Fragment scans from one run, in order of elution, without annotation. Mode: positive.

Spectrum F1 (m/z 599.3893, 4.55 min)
599.3844 <100>
597.3517 <7>
596.8859 <3>
581.2994 <4>
578.3649 <3>
478.2686 <3>
470.0679 <3>
429.2809 <3>
339.2833 <10>
310.2097 <3>
274.1882 <5>
259.1722 <4>
252.1628 <3>
249.1702 <4>
237.1572 <5>
230.1457 <4>
215.1449 <5>
205.1433 <7>
202.1216 <4>
191.1279 <6>
186.1284 <3>
147.1021 <6>
145.1210 <7>
133.0844 <6>
115.1119 <8>
103.0729 <15>
89.0579 <10>
87.0782 <5>

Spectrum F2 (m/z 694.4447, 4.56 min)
694.4451 <100>
674.3630 <4>
658.4185 <5>
586.8557 <4>
576.7070 <6>
558.4221 <4>
547.2457 <4>
537.1898 <4>
507.9503 <4>
501.1293 <6>
427.1086 <4>
365.1665 <5>
363.2644 <4>
301.1870 <5>
251.1785 <4>
227.1610 <6>
216.1402 <4>
215.1371 <4>
209.1257 <5>
191.1291 <5>
189.1486 <4>
187.1476 <4>
180.1090 <5>
176.1199 <4>
154.9468 <4>
120.0747 <5>
117.0529 <4>
89.0576 <4>

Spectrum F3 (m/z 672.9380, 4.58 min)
672.9294 <100>
671.0781 <16>
669.4011 <8>
653.3635 <7>
636.8982 <6>
614.3671 <8>
594.3806 <7>
534.7054 <6>
500.2028 <8>
457.2066 <7>
436.0414 <7>
430.2619 <7>
426.7976 <7>
415.3358 <8>
345.2261 <7>
320.2653 <8>
264.1998 <9>
241.1648 <8>
172.1335 <6>
159.0970 <7>
148.1046 <8>
145.1241 <7>
133.1446 <8>
131.1079 <10>
117.0887 <7>
115.0720 <7>
103.0747 <26>
75.0415 <8>

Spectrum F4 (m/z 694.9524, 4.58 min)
694.9489 <100>
692.4619 <19>
692.0131 <6>
653.4763 <8>
628.9532 <7>
491.2811 <7>
399.2385 <7>
339.2358 <7>
337.2219 <7>
288.1880 <8>
274.1828 <7>
263.1325 <6>
259.1701 <9>
227.0934 <7>
221.1383 <6>
219.1613 <10>
208.1416 <7>
189.1363 <7>
179.1262 <9>
147.1062 <10>
145.1282 <13>
143.1110 <10>
133.0868 <10>
118.0921 <6>
103.0703 <6>
99.0749 <7>
89.0588 <7>
83.0852 <7>

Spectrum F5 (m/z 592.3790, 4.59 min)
592.3808 <100>
589.3647 <4>
564.3800 <3>
555.3622 <3>
518.3479 <2>
500.3083 <3>
498.8019 <3>
495.2960 <2>
476.7630 <2>
417.2469 <3>
328.2152 <2>
317.2106 <3>
301.1581 <4>
295.2272 <3>
288.1878 <4>
288.1435 <2>
274.1837 <3>
203.1660 <3>
193.1427 <4>
180.1059 <4>
177.1124 <6>
165.1013 <3>
159.1374 <7>
147.1043 <4>
133.0847 <2>
103.0766 <2>
101.0602 <4>
89.0587 <5>

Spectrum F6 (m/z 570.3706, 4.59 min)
570.3635 <100>
568.6853 <3>
568.0147 <3>
567.4286 <3>
567.3556 <3>
562.6130 <3>
557.9940 <3>
549.0097 <4>
477.2002 <3>
439.2631 <3>
394.2797 <4>
349.1854 <2>
323.1800 <3>
301.1005 <3>
288.1920 <3>
277.0691 <3>
233.1715 <2>
215.1491 <4>
210.1043 <3>
208.1345 <3>
191.1282 <5>
189.1472 <4>
151.1136 <4>
145.0851 <3>
136.0482 <3>
117.0931 <3>
103.0735 <5>
87.0761 <4>

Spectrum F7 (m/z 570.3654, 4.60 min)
570.3610 <100>
568.8629 <3>
568.6697 <4>
568.3694 <4>
567.3834 <3>
559.8660 <3>
531.6859 <3>
527.0258 <4>
523.9272 <3>
482.7525 <3>
473.3224 <3>
447.1699 <5>
423.2943 <2>
409.2665 <4>
393.3722 <3>
317.2152 <4>
293.1968 <4>
260.9579 <2>
225.0798 <3>
203.1712 <3>
186.1307 <4>
177.1124 <3>
175.1015 <3>
146.9840 <4>
123.8513 <2>
89.0606 <6>
87.0442 <8>
77.0583 <3>

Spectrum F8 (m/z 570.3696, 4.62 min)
570.3645 <100>
568.3559 <6>
568.0141 <5>
560.3453 <3>
545.3670 <3>
521.0812 <3>
479.5503 <3>
456.3190 <3>
407.3103 <3>
377.2672 <3>
366.2063 <3>
354.1999 <3>
306.9579 <3>
302.1687 <3>
296.8832 <3>
282.1971 <5>
273.1900 <4>
255.1123 <4>
245.1789 <4>
215.1420 <3>
193.1195 <3>
159.1220 <5>
145.1248 <3>
145.0921 <3>
117.0912 <7>
115.1077 <3>
103.0704 <3>
89.0591 <3>

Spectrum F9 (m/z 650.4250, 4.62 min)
650.4247 <100>
647.9402 <6>
647.4461 <7>
533.2946 <7>
527.6693 <8>
521.3159 <6>
516.0833 <7>
507.2644 <7>
506.4395 <7>
420.3001 <6>
365.1652 <6>
359.2002 <7>
357.1712 <6>
342.9413 <6>
305.2288 <7>
263.1796 <7>
252.1628 <10>
223.1340 <6>
220.1657 <7>
186.1046 <10>
157.1225 <11>
154.1071 <9>
147.0996 <14>
145.1267 <7>
101.0599 <17>
89.0572 <13>
88.0835 <8>
87.0417 <11>

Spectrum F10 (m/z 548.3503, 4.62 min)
548.3558 <100>
546.4344 <4>
546.3623 <5>
545.0059 <5>
501.1890 <4>
479.9413 <6>
466.2968 <5>
443.8233 <4>
416.2348 <4>
412.3210 <4>
395.2880 <4>
379.2770 <4>
375.2542 <4>
323.1786 <5>
253.1437 <4>
209.1429 <4>
189.1103 <4>
177.1147 <8>
163.1012 <5>
152.0798 <4>
148.1025 <4>
146.1219 <4>
143.1059 <4>
117.0539 <4>
102.1006 <4>
101.0573 <4>
89.0548 <8>
87.0782 <4>

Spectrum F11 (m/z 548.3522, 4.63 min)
548.3565 <100>
546.3868 <9>
546.3445 <10>
545.3423 <8>
512.3782 <7>
508.3201 <7>
487.9413 <6>
465.9925 <6>
463.0246 <6>
457.3716 <6>
429.0998 <7>
423.6869 <7>
383.0141 <6>
377.1827 <6>
368.1901 <8>
367.2249 <7>
325.2331 <7>
319.2323 <6>
315.1884 <6>
310.1883 <7>
279.1843 <8>
247.1405 <6>
209.1187 <7>
182.1418 <9>
147.1051 <6>
115.1100 <13>
105.0535 <7>
101.0961 <7>

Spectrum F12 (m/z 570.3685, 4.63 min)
570.3688 <100>
568.8342 <6>
568.3484 <7>
568.0210 <6>
567.3139 <6>
554.0901 <6>
514.6511 <5>
512.2773 <4>
493.1367 <5>
427.2545 <5>
401.2484 <4>
299.2453 <5>
289.1980 <5>
259.1626 <4>
255.0098 <5>
233.1349 <4>
213.1037 <5>
199.0132 <5>
186.1301 <5>
173.1511 <4>
159.1192 <5>
158.9594 <5>
140.8976 <4>
101.0964 <5>
90.0488 <4>
89.0585 <8>
87.0753 <4>
85.0602 <5>

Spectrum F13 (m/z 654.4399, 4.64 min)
651.9268 <30>
651.4173 <28>
651.3593 <15>
650.9163 <100>
602.3632 <11>
570.3656 <9>
549.3546 <11>
548.3453 <9>
476.8451 <12>
467.3387 <10>
411.0977 <9>
332.2310 <10>
303.1974 <9>
281.1841 <12>
276.1787 <10>
259.1687 <11>
237.1629 <10>
230.1587 <12>
204.1652 <9>
203.1604 <9>
201.1219 <10>
189.1395 <8>
186.1196 <17>
164.1096 <13>
159.1384 <9>
147.1053 <16>
145.1203 <17>
101.0959 <14>

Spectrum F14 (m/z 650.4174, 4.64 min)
650.4125 <100>
647.9510 <20>
647.4402 <20>
633.0307 <15>
583.3544 <19>
561.3353 <14>
559.9948 <17>
447.2556 <17>
437.2078 <15>
433.2066 <14>
297.2090 <14>
289.1916 <17>
256.2429 <15>
254.1690 <14>
253.1016 <15>
252.1626 <18>
249.1757 <14>
245.2270 <16>
197.0795 <22>
186.1292 <26>
177.1124 <52>
163.1161 <16>
161.1221 <15>
159.1341 <27>
145.1208 <14>
145.0853 <16>
133.0824 <14>
89.0561 <21>

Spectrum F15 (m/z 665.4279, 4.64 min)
665.4252 <100>
663.9203 <3>
663.4457 <5>
662.9485 <6>
662.4088 <4>
654.4136 <3>
649.2999 <2>
628.8835 <3>
628.3949 <3>
626.9855 <2>
437.2018 <2>
392.8925 <3>
343.2095 <2>
337.2257 <3>
319.2417 <2>
274.8415 <3>
266.2112 <3>
219.1564 <2>
209.1245 <3>
203.1634 <4>
199.0938 <3>
159.1423 <5>
147.1026 <3>
131.1110 <4>
103.0734 <4>
101.0577 <2>
89.0577 <5>
87.0798 <2>

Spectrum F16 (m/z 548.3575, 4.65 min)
548.3512 <100>
546.3328 <5>
545.3718 <9>
534.9873 <5>
529.3409 <4>
528.8387 <4>
505.0901 <4>
497.3506 <4>
494.3149 <3>
445.1188 <6>
435.1603 <3>
418.0598 <4>
412.2993 <3>
403.3229 <4>
325.2327 <5>
324.2129 <6>
323.1966 <4>
285.2010 <5>
282.1981 <4>
278.2504 <4>
249.1844 <5>
177.1013 <4>
160.1429 <5>
147.1047 <4>
133.0827 <4>
115.1114 <4>
115.0733 <3>
89.0564 <10>

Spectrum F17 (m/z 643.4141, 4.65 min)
643.4120 <100>
641.7281 <4>
641.3973 <4>
640.9203 <4>
640.3914 <3>
640.3275 <3>
632.4474 <3>
603.3334 <3>
577.3484 <4>
572.3212 <3>
569.4478 <3>
545.4055 <3>
533.2902 <3>
493.1832 <3>
451.3272 <3>
395.2775 <3>
373.2176 <2>
339.2272 <3>
335.2592 <3>
307.1920 <3>
203.1770 <3>
194.1182 <2>
191.1297 <4>
186.1230 <3>
161.1180 <3>
134.0877 <3>
115.1112 <3>
101.0923 <4>

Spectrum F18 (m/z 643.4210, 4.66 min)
643.4133 <100>
640.9517 <3>
640.3979 <3>
607.0465 <3>
578.3549 <2>
519.2830 <2>
518.2285 <2>
458.2929 <2>
455.1566 <3>
423.2453 <2>
380.8413 <2>
368.3372 <2>
317.2243 <2>
293.0820 <2>
249.0479 <2>
231.1577 <3>
208.1326 <3>
194.0845 <4>
171.1071 <2>
161.1227 <2>
159.1361 <4>
147.1033 <4>
146.1227 <2>
145.1209 <5>
133.0875 <2>
103.0755 <2>
101.0586 <3>
83.0469 <3>

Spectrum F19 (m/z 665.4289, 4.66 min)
665.4238 <100>
663.4357 <10>
662.4081 <4>
647.0425 <5>
630.3750 <4>
626.7530 <3>
622.0668 <6>
616.5204 <5>
608.8565 <6>
603.4094 <5>
528.2708 <4>
516.2446 <4>
467.1529 <4>
440.9145 <4>
417.2513 <4>
413.0842 <4>
387.2999 <6>
364.1632 <5>
351.3420 <4>
302.8806 <4>
268.1592 <6>
266.1834 <4>
252.1633 <4>
189.1493 <7>
187.9300 <4>
159.1374 <6>
145.1187 <4>
89.0591 <4>

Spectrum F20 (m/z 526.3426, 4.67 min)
526.3403 <100>
524.6400 <6>
524.6095 <5>
523.9934 <7>
523.2895 <5>
504.9710 <6>
501.2609 <5>
481.3481 <5>
477.3929 <5>
473.3609 <7>
458.7619 <4>
451.3328 <6>
429.4316 <5>
424.3202 <5>
419.7222 <5>
390.1029 <4>
335.2203 <4>
279.2339 <4>
271.8798 <4>
193.1226 <7>
176.1157 <4>
159.1189 <4>
154.1121 <8>
147.1024 <13>
145.0922 <6>
142.9361 <5>
115.1104 <4>
83.0833 <4>

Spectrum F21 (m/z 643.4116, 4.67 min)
643.4138 <100>
641.9012 <3>
640.9365 <11>
640.4012 <4>
636.0455 <3>
607.9681 <3>
607.2680 <3>
577.3403 <3>
571.3820 <3>
541.5736 <3>
514.7946 <3>
477.3185 <3>
469.3254 <3>
373.1989 <3>
288.2037 <4>
281.9663 <3>
267.1716 <3>
266.1853 <3>
231.1436 <3>
223.1412 <3>
208.1378 <3>
192.1320 <3>
186.1240 <3>
147.0991 <7>
133.9823 <3>
120.9326 <2>
99.0813 <3>
89.0572 <6>

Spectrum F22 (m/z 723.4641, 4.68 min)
723.4664 <100>
720.9641 <6>
700.3012 <6>
693.4360 <7>
662.4953 <6>
649.3196 <6>
641.9885 <6>
568.4203 <6>
543.0395 <5>
529.1250 <5>
518.8281 <5>
463.2263 <6>
459.7018 <6>
381.2628 <6>
380.0463 <6>
371.2408 <6>
367.9402 <6>
295.2318 <6>
295.2014 <6>
260.1602 <6>
255.1245 <5>
230.1269 <6>
227.1542 <6>
222.1308 <6>
220.8623 <5>
159.1385 <5>
147.0989 <10>
87.0781 <6>

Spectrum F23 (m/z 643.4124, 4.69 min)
643.4125 <100>
641.4188 <7>
640.4740 <3>
606.2421 <4>
595.1879 <4>
585.2462 <3>
565.3453 <3>
564.8487 <3>
513.1727 <3>
502.0287 <4>
477.8005 <4>
470.3485 <4>
447.3835 <3>
345.2371 <4>
339.1848 <4>
319.3947 <3>
311.8607 <4>
265.1762 <3>
255.1116 <4>
235.0950 <4>
233.1780 <4>
215.1258 <5>
186.1282 <4>
175.0964 <4>
158.9641 <3>
133.0842 <3>
103.0751 <5>
89.0581 <4>

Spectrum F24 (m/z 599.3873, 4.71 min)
599.3864 <100>
584.8102 <4>
581.3835 <3>
512.8002 <4>
451.3088 <3>
415.1649 <3>
409.2299 <3>
374.2214 <4>
349.2571 <3>
346.2462 <4>
341.3090 <4>
330.7045 <3>
324.2256 <3>
313.1485 <3>
310.2050 <3>
302.1939 <3>
301.1508 <4>
285.1542 <3>
269.1688 <4>
234.1659 <3>
233.0973 <3>
219.1603 <6>
159.1374 <4>
159.0956 <3>
145.1214 <6>
118.0857 <3>
103.0723 <5>
87.0416 <3>

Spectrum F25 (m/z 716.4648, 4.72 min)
716.4575 <100>
713.9612 <7>
713.4689 <4>
712.4361 <4>
695.6457 <4>
686.4291 <6>
683.4421 <5>
680.3764 <4>
679.4247 <5>
644.9181 <4>
600.8831 <8>
551.2997 <4>
547.3581 <5>
515.2375 <4>
464.2325 <4>
398.3971 <4>
357.2347 <6>
337.9426 <3>
336.2267 <4>
307.1996 <4>
295.2226 <3>
291.9774 <4>
249.1568 <3>
244.1665 <5>
189.1485 <6>
117.0893 <4>
89.0563 <3>
86.0681 <6>

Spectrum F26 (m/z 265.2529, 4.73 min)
265.2557 <100>
247.2468 <21>
243.0307 <6>
212.1456 <12>
203.1392 <13>
200.9515 <10>
113.1266 <6>
113.0941 <11>
111.1167 <9>
109.1026 <11>
99.0747 <5>
81.0658 <12>

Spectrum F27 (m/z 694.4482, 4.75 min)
694.4467 <100>
692.6193 <3>
692.4482 <5>
691.9688 <4>
657.4162 <3>
594.3551 <2>
565.2402 <3>
563.9633 <2>
530.0535 <3>
517.2875 <6>
513.2311 <3>
469.0696 <3>
317.2296 <3>
301.1652 <2>
291.0348 <2>
281.1934 <3>
274.2723 <3>
223.1400 <2>
186.1231 <6>
177.1116 <3>
170.9537 <2>
164.1121 <4>
159.1374 <5>
131.1086 <4>
115.1108 <3>
103.0743 <3>
101.0958 <3>
87.0462 <3>

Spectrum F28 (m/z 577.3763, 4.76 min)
577.3734 <100>
575.3873 <10>
575.3072 <3>
573.3916 <4>
561.3457 <3>
553.6943 <4>
535.0764 <3>
520.3594 <5>
517.3010 <3>
511.5070 <3>
493.2531 <5>
482.7520 <4>
417.3011 <4>
355.1846 <4>
345.2413 <7>
324.2246 <3>
253.1514 <4>
205.1421 <3>
177.0020 <3>
173.1557 <4>
171.1177 <3>
159.1412 <6>
131.1057 <4>
127.0726 <3>
117.0826 <3>
101.0559 <4>
90.9699 <3>
81.0296 <4>

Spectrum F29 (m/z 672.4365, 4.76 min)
672.4338 <100>
670.7352 <5>
670.4597 <4>
670.4073 <4>
669.9729 <4>
653.6251 <5>
651.3911 <4>
637.4337 <5>
628.3604 <4>
610.5902 <5>
581.1598 <4>
513.2286 <5>
491.8231 <4>
458.2508 <6>
451.8217 <4>
410.7627 <4>
397.2260 <4>
375.2547 <10>
295.1839 <8>
233.1874 <4>
215.1400 <5>
191.1298 <8>
179.1166 <4>
171.1196 <5>
164.1076 <5>
143.1136 <4>
109.0258 <4>
101.0607 <4>

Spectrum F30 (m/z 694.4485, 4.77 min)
694.4485 <100>
692.4769 <5>
691.9781 <3>
691.4696 <3>
691.0955 <2>
667.9282 <3>
652.3931 <3>
627.7618 <3>
592.6948 <3>
546.6546 <3>
499.9510 <3>
340.1527 <3>
334.9693 <2>
318.2546 <2>
307.1826 <2>
297.1973 <3>
289.2134 <3>
238.1589 <3>
233.1607 <3>
199.0999 <2>
169.0332 <3>
159.1360 <3>
132.0744 <3>
101.0950 <3>
87.0804 <3>
87.0442 <3>
85.0630 <5>
81.0708 <3>

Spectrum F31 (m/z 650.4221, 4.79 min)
650.4194 <100>
648.4373 <5>
647.9445 <5>
647.4114 <4>
639.8142 <3>
532.1849 <4>
531.8363 <4>
501.2958 <4>
431.2763 <3>
400.3158 <5>
337.8208 <4>
310.2066 <4>
283.2687 <4>
277.1667 <4>
263.1854 <4>
252.1578 <6>
233.1395 <4>
205.1413 <4>
177.1091 <3>
159.1369 <6>
147.1035 <4>
119.9879 <4>
117.1270 <3>
105.0779 <4>
103.0812 <4>
102.0567 <4>
101.0579 <4>
76.9766 <3>

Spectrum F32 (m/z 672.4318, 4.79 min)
672.4382 <100>
670.4283 <5>
669.4661 <4>
669.3883 <8>
656.6258 <5>
651.9896 <4>
613.1566 <4>
601.3068 <4>
597.2809 <5>
543.3334 <4>
489.1704 <4>
374.2275 <4>
332.2202 <4>
263.1949 <4>
259.1811 <6>
250.1808 <6>
237.1557 <5>
235.1519 <5>
215.1532 <6>
173.1546 <7>
167.1037 <4>
159.1399 <5>
115.1150 <4>
104.0757 <4>
101.0923 <4>
101.0605 <7>
89.0554 <6>
85.0636 <4>

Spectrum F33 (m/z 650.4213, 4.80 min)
650.4200 <100>
648.4418 <2>
635.4048 <3>
631.4555 <4>
617.0244 <2>
615.3275 <3>
613.9300 <2>
583.3712 <3>
523.9766 <2>
461.0525 <2>
353.2632 <3>
297.1610 <3>
289.2020 <3>
264.0444 <2>
244.1644 <3>
243.1630 <2>
237.1643 <2>
228.1393 <2>
223.1383 <2>
214.7923 <3>
209.1265 <2>
203.1650 <3>
191.1288 <4>
163.1325 <2>
133.0869 <3>
130.0961 <3>
83.0210 <3>
81.0277 <2>

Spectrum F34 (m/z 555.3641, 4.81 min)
555.3563 <100>
552.6165 <7>
552.2935 <5>
551.6147 <7>
550.3057 <6>
532.3781 <7>
528.2838 <7>
519.1551 <8>
517.3531 <6>
513.3186 <7>
489.4005 <10>
483.3870 <11>
411.2240 <6>
403.3200 <5>
391.2392 <6>
359.2217 <7>
349.3094 <6>
343.2198 <7>
283.1338 <5>
267.0685 <6>
218.1763 <5>
185.0915 <6>
183.1042 <5>
145.1255 <8>
137.0556 <6>
103.0713 <6>
87.0779 <5>
80.9440 <5>

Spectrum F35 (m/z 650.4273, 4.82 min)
650.4213 <100>
647.8976 <10>
647.4524 <11>
626.0549 <5>
623.3881 <5>
532.2950 <4>
493.2285 <4>
448.1455 <4>
398.2772 <4>
373.1610 <3>
352.1741 <4>
318.2483 <4>
304.1865 <4>
287.1335 <4>
280.2350 <4>
277.2182 <4>
274.0910 <4>
267.1883 <4>
253.8904 <4>
237.1615 <4>
203.1653 <5>
153.1163 <3>
147.1004 <4>
133.0887 <4>
120.9920 <4>
115.0600 <3>
103.1015 <5>
103.0769 <4>

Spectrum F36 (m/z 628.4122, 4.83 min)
628.4114 <100>
626.4283 <7>
626.3857 <15>
625.9327 <9>
625.7205 <8>
625.3739 <11>
625.0427 <7>
607.4574 <6>
583.7092 <5>
567.8171 <7>
554.7840 <5>
545.3676 <6>
515.3453 <6>
485.2690 <6>
430.2850 <6>
363.7664 <7>
333.2103 <6>
309.1938 <8>
278.2212 <10>
276.2026 <6>
227.2277 <6>
221.1167 <7>
191.1314 <7>
183.0954 <6>
143.1104 <6>
133.0829 <10>
103.0818 <6>
101.0978 <11>

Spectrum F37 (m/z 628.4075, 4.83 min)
628.4075 <100>
626.1897 <3>
625.0408 <3>
526.3456 <3>
501.1356 <3>
491.1434 <4>
465.2202 <3>
405.2570 <5>
312.0490 <3>
303.1576 <4>
273.1897 <3>
271.1215 <3>
234.1695 <3>
224.1574 <3>
194.1287 <4>
191.1263 <4>
179.1437 <4>
159.1386 <6>
147.0567 <4>
145.0927 <3>
133.0859 <5>
132.0641 <3>
123.0846 <3>
117.0864 <4>
116.0849 <5>
103.0746 <3>
101.0599 <5>
87.0446 <3>

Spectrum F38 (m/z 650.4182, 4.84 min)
650.4186 <100>
648.4702 <5>
648.4166 <7>
647.9453 <6>
647.4276 <8>
646.9338 <4>
602.1475 <5>
601.3577 <5>
528.7798 <5>
427.1484 <4>
375.2535 <5>
344.2303 <5>
324.2527 <4>
321.2438 <4>
254.0474 <4>
227.1534 <5>
217.1836 <4>
206.1477 <4>
173.1575 <4>
164.1007 <4>
161.1182 <6>
145.1219 <8>
145.0802 <4>
145.0230 <5>
143.1089 <4>
103.0722 <5>
101.0953 <4>
89.0581 <5>

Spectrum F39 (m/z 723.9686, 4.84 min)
723.9690 <100>
722.4321 <20>
721.4566 <8>
720.9665 <9>
650.9141 <8>
607.6418 <8>
543.3933 <9>
531.0426 <8>
525.3766 <10>
477.2567 <8>
409.3518 <9>
354.1889 <8>
348.9991 <7>
334.2155 <8>
263.1952 <9>
261.2043 <8>
260.1751 <7>
243.2060 <11>
222.1532 <7>
205.1448 <11>
203.1635 <8>
191.1303 <10>
169.9921 <8>
166.1027 <9>
147.1023 <11>
134.0903 <8>
119.1101 <10>
87.0427 <8>

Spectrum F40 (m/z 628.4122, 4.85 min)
628.4078 <100>
626.7487 <3>
626.0634 <3>
625.9252 <4>
625.4006 <4>
596.3751 <4>
547.2283 <3>
473.6968 <3>
445.2805 <3>
400.1721 <3>
366.0995 <3>
345.9925 <5>
343.2163 <3>
339.2392 <3>
333.1850 <3>
323.2555 <3>
292.2444 <3>
291.1957 <3>
290.9648 <3>
272.1683 <3>
249.1664 <3>
229.1415 <4>
218.9275 <3>
201.0544 <3>
175.1340 <4>
164.1095 <3>
133.0810 <7>
132.0119 <4>

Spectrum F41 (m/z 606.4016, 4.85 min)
606.3925 <100>
604.6968 <9>
589.4670 <8>
579.3699 <10>
577.8811 <13>
559.3358 <9>
499.2542 <9>
466.2053 <10>
445.2365 <8>
430.2788 <11>
407.2173 <8>
343.2315 <10>
332.1980 <10>
331.2507 <8>
311.2400 <9>
305.9095 <9>
299.1955 <10>
277.2212 <12>
213.1430 <8>
190.1530 <10>
151.0763 <10>
145.1242 <9>
145.1036 <8>
116.0835 <12>
103.0773 <19>
101.0954 <8>
101.0601 <9>
89.0582 <27>

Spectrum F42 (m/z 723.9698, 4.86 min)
723.9626 <100>
721.9916 <6>
721.5106 <7>
721.4454 <15>
720.9843 <7>
711.3932 <5>
668.4203 <5>
654.9677 <5>
647.0075 <5>
605.2345 <6>
591.2806 <5>
579.3160 <5>
538.1763 <5>
423.1652 <6>
311.2055 <7>
244.9774 <5>
233.1344 <5>
217.1744 <5>
215.1473 <5>
212.1195 <9>
160.1407 <6>
147.0982 <6>
145.1181 <6>
133.0792 <5>
103.0653 <5>
102.0628 <5>
101.0572 <4>
87.0456 <5>

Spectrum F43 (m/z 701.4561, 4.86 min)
701.4532 <100>
699.4357 <15>
698.9227 <9>
680.9605 <9>
677.4882 <8>
644.0009 <14>
590.3780 <9>
585.5886 <10>
570.1351 <7>
477.3642 <6>
469.2965 <7>
451.6720 <10>
447.0725 <8>
446.2475 <8>
444.9470 <7>
400.2530 <7>
377.2766 <7>
346.2363 <7>
315.1879 <8>
307.2166 <6>
252.1670 <8>
208.8950 <7>
205.1409 <13>
164.1069 <6>
131.1087 <14>
101.0963 <8>
101.0565 <11>
87.0748 <7>

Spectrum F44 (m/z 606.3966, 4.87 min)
606.3986 <100>
603.4139 <6>
586.6884 <6>
585.3716 <8>
568.3481 <6>
567.3215 <7>
558.1000 <4>
549.4600 <4>
534.7753 <5>
511.3753 <4>
481.2190 <5>
458.3375 <5>
441.8787 <5>
440.2642 <5>
417.2827 <5>
352.0879 <4>
341.0388 <6>
337.1874 <7>
223.1385 <5>
216.7995 <5>
212.1564 <7>
175.1301 <4>
145.1056 <5>
123.1174 <7>
111.1158 <5>
95.0858 <5>
89.0583 <5>
87.0756 <5>

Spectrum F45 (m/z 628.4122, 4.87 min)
628.4070 <100>
626.4230 <6>
625.9424 <7>
625.3851 <6>
625.0407 <9>
624.9304 <4>
607.4523 <3>
591.3781 <4>
589.4308 <3>
577.3929 <4>
548.7289 <4>
537.3141 <3>
461.2119 <4>
456.6999 <4>
434.3553 <3>
335.6944 <4>
329.1799 <4>
299.1354 <8>
292.1516 <4>
273.1798 <3>
265.1748 <4>
258.2806 <4>
250.1918 <5>
231.1524 <4>
205.1448 <4>
201.1315 <11>
133.0862 <4>
121.0961 <6>

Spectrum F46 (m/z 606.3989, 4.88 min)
606.3928 <100>
604.3615 <4>
595.8979 <4>
592.1236 <4>
547.3357 <4>
523.1550 <5>
468.0986 <4>
395.2631 <5>
365.2671 <7>
328.1724 <4>
321.2336 <8>
320.1117 <4>
300.1400 <4>
285.2090 <4>
273.1906 <4>
263.1709 <5>
245.1640 <5>
222.1317 <4>
189.1129 <4>
159.1436 <5>
156.0729 <4>
147.0999 <8>
145.1220 <5>
133.0883 <4>
107.0880 <5>
105.0816 <4>
89.0568 <4>
87.0791 <4>

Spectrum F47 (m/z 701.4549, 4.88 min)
701.4570 <100>
699.4789 <13>
698.9891 <13>
692.1409 <4>
679.3244 <5>
671.4120 <5>
651.4120 <4>
644.2866 <4>
601.2383 <4>
439.3329 <4>
405.1961 <4>
378.2547 <3>
375.7385 <4>
359.2076 <4>
355.1489 <4>
352.3036 <4>
343.2127 <4>
251.1728 <4>
233.1475 <4>
212.1570 <5>
189.1420 <4>
163.1397 <7>
159.1392 <6>
159.0827 <4>
146.0891 <6>
145.1203 <6>
115.0725 <6>
101.0924 <4>

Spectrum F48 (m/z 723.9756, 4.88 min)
723.9685 <100>
722.4548 <19>
721.9455 <6>
720.9940 <12>
715.3473 <7>
703.9282 <9>
689.4191 <6>
615.0399 <6>
606.2387 <6>
559.0085 <6>
491.2934 <6>
459.2814 <7>
456.3136 <5>
430.2256 <6>
374.2076 <6>
361.2911 <8>
347.7239 <6>
328.8528 <6>
313.1899 <7>
270.1505 <6>
249.1696 <13>
237.1470 <7>
236.1526 <7>
235.1596 <7>
178.1203 <10>
145.1189 <8>
101.0951 <7>
87.0812 <10>

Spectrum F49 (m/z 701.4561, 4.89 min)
701.4541 <100>
699.4669 <6>
699.1693 <3>
698.9836 <9>
698.4414 <3>
677.3128 <3>
672.5880 <3>
665.4210 <3>
659.9836 <5>
657.4363 <3>
646.7229 <4>
644.0132 <5>
627.1452 <3>
516.1381 <3>
346.0213 <3>
334.2136 <4>
332.2202 <5>
321.2454 <4>
297.2058 <3>
279.1179 <4>
233.0670 <3>
194.1220 <3>
174.1229 <4>
171.1104 <4>
162.0722 <4>
147.1051 <5>
133.0848 <4>
105.0925 <3>

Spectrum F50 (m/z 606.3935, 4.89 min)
606.3955 <100>
603.9258 <11>
591.2736 <7>
587.4369 <7>
573.3719 <7>
568.8253 <14>
534.3310 <12>
526.2652 <7>
460.2986 <7>
454.2167 <7>
447.2630 <7>
425.2456 <6>
419.3576 <6>
395.2780 <7>
375.3164 <7>
338.8691 <7>
322.2604 <8>
317.7050 <9>
302.2133 <10>
295.1509 <7>
278.2037 <7>
276.0511 <8>
201.1313 <13>
186.1220 <8>
165.0939 <6>
101.0942 <6>
99.0900 <12>
87.0399 <14>

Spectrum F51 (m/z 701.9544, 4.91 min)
701.9548 <100>
700.4255 <9>
699.9673 <8>
699.4330 <7>
698.9706 <7>
683.4380 <3>
651.8630 <3>
644.0033 <5>
540.8004 <4>
486.2780 <4>
408.2767 <3>
398.0663 <4>
313.1967 <3>
304.1984 <3>
285.1936 <3>
237.1596 <5>
233.1722 <3>
227.9244 <3>
222.1510 <6>
200.1257 <4>
189.1512 <6>
163.1328 <4>
159.1409 <3>
144.0746 <5>
133.0844 <3>
117.0900 <4>
115.0997 <3>
101.0582 <6>

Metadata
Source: Homo sapiens
MS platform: maXis
Study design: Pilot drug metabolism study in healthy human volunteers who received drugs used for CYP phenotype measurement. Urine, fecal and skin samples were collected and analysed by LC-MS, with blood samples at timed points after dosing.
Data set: DrugMetabolism
Accession: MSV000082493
